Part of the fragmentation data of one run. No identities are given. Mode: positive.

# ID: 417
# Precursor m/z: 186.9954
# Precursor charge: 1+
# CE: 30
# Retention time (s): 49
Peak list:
98.9844,44
104.9927,1000
140.9945,41

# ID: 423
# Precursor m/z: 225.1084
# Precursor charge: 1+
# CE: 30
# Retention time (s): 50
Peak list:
101.0087,190
119.0191,607
124.0247,119
137.0294,196
142.0349,1000
160.0455,262
161.0658,417
165.0509,49
179.0763,242
184.0819,39

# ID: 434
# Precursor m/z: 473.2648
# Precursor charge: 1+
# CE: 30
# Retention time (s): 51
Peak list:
59.0613,1000
92.1049,328
151.0873,142
371.3907,171

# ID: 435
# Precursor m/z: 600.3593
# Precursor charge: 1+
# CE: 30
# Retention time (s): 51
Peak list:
57.0363,386
75.9059,408
92.1035,1000
147.0465,830
150.9061,436
169.8978,481
189.0949,518
200.0138,562
387.2458,458

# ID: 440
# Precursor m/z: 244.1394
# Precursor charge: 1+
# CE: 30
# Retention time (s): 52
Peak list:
55.0380,22
65.0522,24
101.0086,231
119.0191,902
124.0244,78
137.0295,285
142.0349,640
143.0551,43
145.9905,26
160.0452,173
161.0293,56
161.0657,1000
179.0408,63
179.0762,503
184.0809,52
203.0525,42
203.1130,27
227.2710,33

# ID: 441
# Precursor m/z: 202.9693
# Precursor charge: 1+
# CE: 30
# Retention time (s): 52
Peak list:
92.1038,79
101.0089,284
102.0916,63
113.1528,54
119.0191,1000
120.9664,158
137.0293,386
143.8464,55
147.8120,54
154.0367,56
161.0657,267
179.0764,157
179.9783,85

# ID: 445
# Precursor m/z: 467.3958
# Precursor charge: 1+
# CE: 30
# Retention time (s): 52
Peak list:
59.0613,1000
80.9206,170
92.1037,259
129.8776,194
340.8911,184
447.0291,181

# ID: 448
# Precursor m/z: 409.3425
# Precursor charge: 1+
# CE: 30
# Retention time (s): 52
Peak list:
54.4041,835
78.1221,796
160.7128,999
224.1901,927
392.5883,1000

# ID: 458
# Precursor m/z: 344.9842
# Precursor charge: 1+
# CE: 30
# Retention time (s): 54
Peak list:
92.1035,312
104.9927,1000
134.8536,154
261.0312,147
262.9814,341
296.1150,149

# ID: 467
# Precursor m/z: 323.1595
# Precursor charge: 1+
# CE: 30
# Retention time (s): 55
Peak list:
92.1039,417
93.1110,288
104.9924,733
109.0288,634
127.0389,636
163.1115,989
207.0051,576
285.1154,274
323.1597,1000

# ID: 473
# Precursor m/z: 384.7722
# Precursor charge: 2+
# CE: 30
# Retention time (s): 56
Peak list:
54.3068,224
62.2850,261
73.6603,353
84.9618,276
88.0656,270
100.1468,299
102.0916,956
136.1107,290
150.9725,305
167.5009,318
184.1335,576
202.1063,406
219.1699,294
234.1772,576
284.1848,319
334.7272,827
384.7696,1000
697.8712,355
738.9765,397
753.9056,287

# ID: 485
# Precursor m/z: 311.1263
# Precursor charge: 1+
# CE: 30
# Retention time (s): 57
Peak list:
59.0424,787
68.0843,771
109.1016,827
142.9386,1000
181.1219,926

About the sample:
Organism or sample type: Homo sapiens
Acquired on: Thermo Q Exactive Orbitrap
Study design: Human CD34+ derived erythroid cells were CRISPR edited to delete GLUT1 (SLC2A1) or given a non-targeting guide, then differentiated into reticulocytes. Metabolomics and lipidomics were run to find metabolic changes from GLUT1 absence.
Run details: method: lipidomics, positive mode; extract: MeOH:MeCN:H2O (5:3:2); material: cultured CD34+-derived reticulocytes
Study: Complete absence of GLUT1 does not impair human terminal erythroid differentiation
